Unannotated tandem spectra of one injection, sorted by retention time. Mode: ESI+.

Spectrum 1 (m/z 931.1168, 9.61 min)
peak  peak_mz  Height [%]
1  931.121  100
2  929.164  60
3  928.650  25
4  928.138  18
5  679.461  11
6  621.418  10
7  87.044  10
8  927.200  9
9  563.377  8
10  175.131  7
11  737.501  7
12  795.537  6
13  796.548  6
14  117.090  5
15  505.340  5
16  447.287  5
17  908.117  4
18  908.626  4
19  854.584  4
20  390.257  4
21  928.567  4
22  907.618  4
23  921.153  4
24  273.190  3
25  853.595  3
26  506.340  3
27  927.685  3
28  445.272  3

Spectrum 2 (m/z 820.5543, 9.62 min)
peak  peak_mz  Height [%]
1  820.557  100
2  818.080  28
3  818.578  23
4  764.187  11
5  797.554  8
6  157.122  8
7  175.130  8
8  233.157  7
9  99.080  7
10  764.518  7
11  337.102  7
12  206.140  6
13  117.090  6
14  617.892  6
15  87.050  6
16  371.243  6
17  768.533  6
18  816.551  5
19  800.046  5
20  484.293  5
21  777.015  5
22  115.078  5
23  817.107  5
24  291.215  4
25  818.646  4
26  190.901  4
27  543.052  4
28  593.386  4

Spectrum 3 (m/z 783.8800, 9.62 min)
peak  peak_mz  Height [%]
1  783.876  100
2  781.874  26
3  781.208  22
4  781.538  20
5  87.044  18
6  782.218  18
7  81.030  13
8  99.079  10
9  621.423  10
10  780.565  10
11  117.090  9
12  233.174  8
13  175.129  8
14  619.408  8
15  737.505  8
16  258.163  8
17  781.496  8
18  781.678  7
19  438.299  7
20  447.295  7
21  699.456  6
22  306.210  6
23  766.587  6
24  555.398  6
25  148.005  6
26  380.247  6
27  755.143  6
28  417.229  5

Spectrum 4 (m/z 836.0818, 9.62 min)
peak  peak_mz  Height [%]
1  836.080  100
2  833.601  25
3  99.080  19
4  447.296  19
5  783.181  18
6  325.221  18
7  117.091  17
8  233.173  17
9  783.881  16
10  467.302  15
11  337.108  15
12  157.123  14
13  525.344  14
14  640.436  14
15  87.045  13
16  409.264  13
17  834.097  13
18  783.536  12
19  833.097  12
20  438.292  11
21  496.330  11
22  505.336  11
23  784.201  11
24  175.134  9
25  796.545  9
26  389.244  9
27  612.913  9
28  186.124  8

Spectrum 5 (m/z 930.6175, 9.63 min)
peak  peak_mz  Height [%]
1  930.621  100
2  928.144  26
3  928.643  23
4  87.044  11
5  907.616  6
6  117.090  6
7  621.424  6
8  908.109  5
9  679.460  5
10  505.332  5
11  795.548  5
12  99.080  5
13  313.201  4
14  908.621  4
15  447.293  4
16  737.499  4
17  927.191  3
18  909.626  3
19  564.380  3
20  929.041  3
21  157.121  3
22  738.502  3
23  233.171  3
24  475.284  3
25  927.676  3
26  175.133  3
27  853.592  2
28  928.563  2

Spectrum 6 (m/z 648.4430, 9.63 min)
peak  peak_mz  Height [%]
1  337.104  100
2  648.442  34
3  338.108  18
4  186.125  7
5  81.032  4
6  628.761  3
7  646.800  3
8  646.427  3
9  266.847  2
10  285.855  2
11  302.700  2
12  273.162  2
13  291.218  2

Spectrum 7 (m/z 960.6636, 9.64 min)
peak  peak_mz  Height [%]
1  960.665  100
2  337.105  23
3  958.693  23
4  958.194  16
5  957.670  8
6  957.154  7
7  233.175  6
8  87.044  5
9  793.501  5
10  902.419  5
11  795.521  5
12  228.131  5
13  795.566  5
14  931.127  5
15  563.403  5
16  958.969  4
17  718.466  4
18  117.093  4
19  291.214  4
20  503.326  4
21  505.342  4
22  712.146  4
23  234.183  4
24  389.248  4
25  900.606  4
26  951.704  4
27  958.325  4
28  793.013  4

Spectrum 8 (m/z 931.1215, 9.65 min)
peak  peak_mz  Height [%]
1  931.119  100
2  928.144  23
3  928.644  22
4  929.148  17
5  87.043  10
6  907.610  7
7  908.115  6
8  908.623  5
9  621.421  4
10  117.091  3
11  737.492  3
12  563.383  3
13  99.078  2
14  679.453  2
15  909.148  2
16  564.371  2
17  533.325  2
18  101.095  2
19  795.538  2
20  447.299  2
21  853.596  2
22  417.240  2
23  200.128  2
24  487.325  2
25  823.562  2
26  229.145  1
27  505.339  1
28  929.523  1

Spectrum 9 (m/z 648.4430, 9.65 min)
peak  peak_mz  Height [%]
1  337.105  100
2  648.445  53
3  338.108  20
4  646.439  9
5  117.092  8
6  115.076  4
7  233.178  4
8  248.163  4
9  186.126  4
10  563.374  4
11  267.173  4
12  389.262  3
13  646.917  3
14  87.043  3
15  313.198  3
16  325.293  3
17  380.244  3
18  645.499  3
19  582.408  2
20  645.797  2
21  204.149  2
22  299.212  2
23  272.838  2
24  305.868  2
25  646.028  2

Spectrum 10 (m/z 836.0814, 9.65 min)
peak  peak_mz  Height [%]
1  836.077  100
2  337.106  21
3  783.526  20
4  117.092  19
5  833.600  14
6  783.876  14
7  87.045  14
8  784.546  13
9  99.081  13
10  795.547  12
11  325.214  12
12  175.132  11
13  641.423  11
14  783.197  11
15  670.964  11
16  157.125  10
17  186.124  10
18  554.871  10
19  833.107  10
20  247.830  10
21  834.104  10
22  525.356  10
23  233.173  9
24  438.797  9
25  467.307  9
26  833.063  9
27  583.399  9
28  670.463  8

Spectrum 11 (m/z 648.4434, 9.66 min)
peak  peak_mz  Height [%]
1  337.106  100
2  648.440  85
3  338.108  10
4  186.123  5
5  646.466  5
6  233.175  4
7  646.941  4
8  99.080  4
9  175.129  4
10  429.783  4
11  641.117  4
12  244.164  4
13  247.830  3
14  157.098  3
15  646.428  3
16  191.156  3
17  267.178  3
18  505.326  3
19  561.363  3
20  313.198  3
21  325.231  3
22  301.944  3
23  81.033  3
24  235.164  3
25  447.285  2
26  311.223  2
27  371.240  2
28  410.754  2

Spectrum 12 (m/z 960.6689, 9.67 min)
peak  peak_mz  Height [%]
1  960.665  100
2  958.695  19
3  958.182  15
4  957.670  9
5  117.091  7
6  337.102  5
7  99.082  4
8  957.190  4
9  447.291  4
10  621.415  3
11  932.127  3
12  956.225  3
13  931.117  3
14  872.583  3
15  503.323  3
16  87.044  3
17  619.410  3
18  563.378  2
19  956.998  2
20  957.996  2
21  371.242  2
22  950.694  2
23  911.629  2
24  534.945  2
25  797.565  2
26  937.136  2
27  957.290  2
28  449.297  2

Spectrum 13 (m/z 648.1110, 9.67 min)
peak  peak_mz  Height [%]
1  648.109  100
2  337.105  62
3  338.110  10
4  186.125  6
5  267.177  6
6  646.455  6
7  215.146  5
8  117.089  5
9  233.177  5
10  247.830  4
11  175.135  4
12  273.189  4
13  505.330  4
14  81.031  3
15  621.414  3
16  101.095  2
17  447.286  2
18  563.387  2
19  645.775  2
20  363.919  2
21  99.081  2
22  331.234  2
23  561.360  2
24  302.711  2
25  244.161  2
26  185.118  2

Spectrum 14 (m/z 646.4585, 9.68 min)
peak  peak_mz  Height [%]
1  337.105  100
2  186.128  21
3  438.289  15
4  175.132  15
5  505.340  14
6  563.380  12
7  233.172  11
8  215.145  11
9  273.193  10
10  287.191  10
11  115.076  9
12  306.207  9
13  117.091  9
14  247.828  8
15  331.244  8
16  621.420  8
17  305.874  8
18  447.284  8
19  554.375  7
20  235.164  7
21  313.203  7

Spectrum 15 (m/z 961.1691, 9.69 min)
peak  peak_mz  Height [%]
1  961.171  100
2  958.190  20
3  959.662  19
4  958.690  19
5  959.195  14
6  957.189  4
7  117.093  3
8  957.684  3
9  101.096  3
10  957.648  2
11  957.315  2
12  958.022  2
13  853.571  2
14  99.081  2
15  505.327  1
16  911.622  1
17  337.105  1
18  506.344  1
19  793.503  1
20  795.557  1
21  737.497  1
22  950.175  1
23  959.045  1
24  233.165  1
25  622.419  1
26  621.424  1
27  448.283  1
28  738.506  1

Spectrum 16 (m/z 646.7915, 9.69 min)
peak  peak_mz  Height [%]
1  337.107  100
2  646.787  16
3  447.294  14
4  215.147  13
5  267.179  12
6  389.252  11
7  117.092  11
8  186.129  10
9  305.870  10
10  244.172  9
11  302.219  9
12  496.333  9
13  380.747  9
14  621.440  8
15  157.105  8
16  247.833  8
17  115.075  7
18  286.857  7
19  505.332  7
20  302.707  7
21  641.110  7

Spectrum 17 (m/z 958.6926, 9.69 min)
peak  peak_mz  Height [%]
1  958.687  100
2  117.092  32
3  679.460  26
4  957.164  21
5  99.081  18
6  175.130  17
7  390.260  14
8  911.626  13
9  621.434  13
10  853.586  13
11  233.179  12
12  563.366  11
13  795.546  11
14  873.109  11
15  949.000  10
16  950.195  10
17  337.106  10
18  949.667  10
19  956.208  10
20  619.404  9
21  796.549  9
22  525.164  9
23  680.466  9
24  738.483  9
25  445.267  8
26  955.736  8
27  452.904  8
28  956.716  8

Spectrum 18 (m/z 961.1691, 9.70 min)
peak  peak_mz  Height [%]
1  961.169  100
2  959.665  19
3  958.688  19
4  958.189  18
5  959.192  14
6  679.457  3
7  957.669  3
8  737.505  2
9  957.181  2
10  117.090  2
11  505.328  2
12  622.426  2
13  738.498  1
14  795.546  1
15  795.508  1
16  957.988  1
17  99.078  1
18  621.411  1
19  911.631  1
20  175.130  1
21  338.105  1
22  959.369  1
23  115.072  1
24  959.289  1
25  157.120  1
26  389.253  1
27  680.470  1
28  447.296  1

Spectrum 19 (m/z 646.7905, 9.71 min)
peak  peak_mz  Height [%]
1  337.102  100
2  117.092  25
3  248.162  19
4  175.131  18
5  186.124  15
6  389.254  13
7  215.144  12
8  267.177  12
9  273.190  11
10  87.045  11
11  233.178  11
12  621.426  10
13  115.073  9
14  496.324  9
15  641.113  9
16  563.367  9
17  305.876  8
18  554.875  8
19  255.154  7
20  325.218  7
21  505.337  7
22  331.732  7
23  447.295  7
24  244.170  7

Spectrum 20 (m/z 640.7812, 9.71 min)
peak  peak_mz  Height [%]
1  637.689  100
2  81.030  75
3  409.265  74
4  638.426  73
5  389.254  73
6  247.827  67
7  438.296  62
8  467.313  58
9  302.206  57
10  313.195  57
11  87.045  56
12  115.078  56
13  638.086  56
14  117.090  55
15  563.383  55
16  215.145  50
17  233.168  49
18  175.133  47
19  445.281  45
20  305.872  43
21  379.237  43
22  637.417  41
23  337.108  40
24  438.790  40
25  638.770  40
26  380.247  38
27  429.290  37
28  248.163  35

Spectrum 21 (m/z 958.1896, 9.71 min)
peak  peak_mz  Height [%]
1  958.186  100
2  117.090  22
3  679.454  18
4  737.507  18
5  563.378  17
6  795.542  16
7  175.129  15
8  447.297  14
9  621.413  14
10  956.216  13
11  99.082  12
12  505.333  12
13  853.584  10
14  953.649  10
15  297.003  10
16  87.045  9
17  331.203  9
18  856.603  9
19  911.617  8
20  912.636  8
21  793.525  7
22  389.249  7
23  955.699  7
24  622.422  7
25  681.461  6
26  101.096  6
27  215.146  6
28  233.171  6

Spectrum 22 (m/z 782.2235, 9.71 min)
peak  peak_mz  Height [%]
1  782.220  100
2  780.514  40
3  496.329  33
4  233.175  32
5  87.043  32
6  389.249  30
7  117.090  29
8  467.316  26
9  99.080  24
10  780.561  24
11  302.216  23
12  363.914  22
13  244.168  21
14  157.103  21
15  563.379  21
16  267.187  19
17  737.513  19
18  505.342  19
19  554.378  18
20  776.210  18
21  313.195  17
22  778.534  17
23  525.344  17
24  679.459  17
25  447.286  17
26  287.181  16
27  200.120  16

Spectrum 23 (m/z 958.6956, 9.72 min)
peak  peak_mz  Height [%]
1  958.697  100
2  621.420  29
3  679.466  25
4  233.174  24
5  447.293  24
6  957.195  22
7  117.092  21
8  563.380  21
9  737.498  19
10  175.131  19
11  911.632  18
12  853.598  15
13  795.554  14
14  796.537  14
15  505.333  13
16  956.214  13
17  389.254  11
18  337.108  11
19  912.640  10
20  872.586  10
21  957.008  10
22  506.333  9
23  115.075  9
24  950.175  9
25  680.461  8
26  679.413  8
27  738.534  8
28  955.713  8

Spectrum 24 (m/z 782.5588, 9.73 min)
peak  peak_mz  Height [%]
1  782.555  100
2  554.375  80
3  87.044  79
4  737.503  60
5  409.775  59
6  371.244  54
7  505.338  54
8  438.291  50
9  380.244  48
10  780.905  46
11  175.133  46
12  679.455  44
13  255.156  43
14  621.412  41
15  779.550  39
16  496.334  38
17  467.316  36
18  99.083  34
19  496.827  34
20  525.349  33
21  325.221  32
22  563.391  31
23  447.305  31
24  698.464  30
25  305.878  30
26  583.410  30

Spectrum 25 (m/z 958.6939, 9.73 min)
peak  peak_mz  Height [%]
1  958.693  100
2  795.547  20
3  853.598  15
4  737.504  13
5  957.181  13
6  679.462  13
7  175.133  12
8  447.297  11
9  621.415  11
10  505.333  11
11  738.498  11
12  622.423  10
13  81.031  9
14  563.380  8
15  117.090  8
16  233.175  7
17  955.720  7
18  854.596  7
19  911.625  6
20  949.682  6
21  950.680  6
22  99.080  6
23  912.636  6
24  255.165  5
25  331.234  5
26  506.336  5
27  956.714  5
28  487.327  5

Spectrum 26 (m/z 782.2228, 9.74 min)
peak  peak_mz  Height [%]
1  782.216  100
2  117.089  76
3  737.498  70
4  87.045  52
5  779.529  52
6  409.270  51
7  505.335  48
8  621.418  47
9  467.313  46
10  389.251  45
11  438.297  43
12  99.080  41
13  447.284  40
14  496.336  38
15  233.175  37
16  779.891  36
17  364.257  35
18  175.136  31
19  302.213  28
20  679.488  28
21  101.097  28
22  525.359  26
23  430.290  26
24  670.452  25

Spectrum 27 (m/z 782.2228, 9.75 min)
peak  peak_mz  Height [%]
1  782.226  100
2  87.043  44
3  447.294  38
4  737.501  35
5  99.081  33
6  467.311  33
7  554.877  33
8  380.259  30
9  409.271  30
10  438.291  30
11  779.508  29
12  505.338  27
13  117.092  27
14  679.461  25
15  780.239  23
16  506.335  21
17  215.144  20
18  186.123  20
19  409.760  20
20  780.576  20
21  603.408  19
22  621.418  19
23  175.133  19
24  554.372  19

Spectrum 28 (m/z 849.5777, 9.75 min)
peak  peak_mz  Height [%]
1  849.579  100
2  847.587  35
3  847.088  34
4  87.044  22
5  826.574  18
6  845.577  17
7  337.105  12
8  157.120  11
9  365.148  11
10  525.360  10
11  846.087  10
12  117.093  9
13  827.069  9
14  99.079  8
15  805.542  8
16  681.576  7
17  845.520  7
18  190.909  7
19  351.003  7
20  677.430  7
21  845.034  7
22  719.498  6
23  491.033  6
24  783.538  6
25  825.889  6
26  827.991  6
27  444.845  6
28  589.121  6

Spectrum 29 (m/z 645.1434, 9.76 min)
peak  peak_mz  Height [%]
1  117.091  100
2  305.873  68
3  438.289  66
4  447.293  56
5  409.270  54
6  273.188  53
7  267.182  53
8  286.860  46
9  505.335  46
10  81.031  45
11  467.310  44
12  621.419  44
13  302.211  43
14  233.172  42
15  186.125  42
16  467.817  41
17  389.253  41
18  563.380  40
19  337.104  40
20  175.137  38
21  351.733  37
22  157.123  36
23  641.444  36
24  87.043  35
25  331.215  35
26  99.080  34
27  313.197  34
28  247.833  33

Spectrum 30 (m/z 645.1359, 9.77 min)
peak  peak_mz  Height [%]
1  447.289  100
2  505.336  92
3  389.251  79
4  117.091  78
5  215.148  77
6  621.422  58
7  247.831  57
8  273.186  55
9  175.131  54
10  186.124  51
11  467.309  50
12  81.030  50
13  438.290  46
14  305.873  39
15  331.216  39
16  99.080  39
17  371.240  36
18  448.298  35
19  233.178  34
20  313.200  34
21  248.162  34
22  496.331  33
23  409.777  33
24  438.787  33
25  583.397  33
26  325.219  32
27  244.165  30
28  287.196  29

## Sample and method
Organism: Homo sapiens
Acquired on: maXis
Material: feces
Dataset: Danone fermentation study
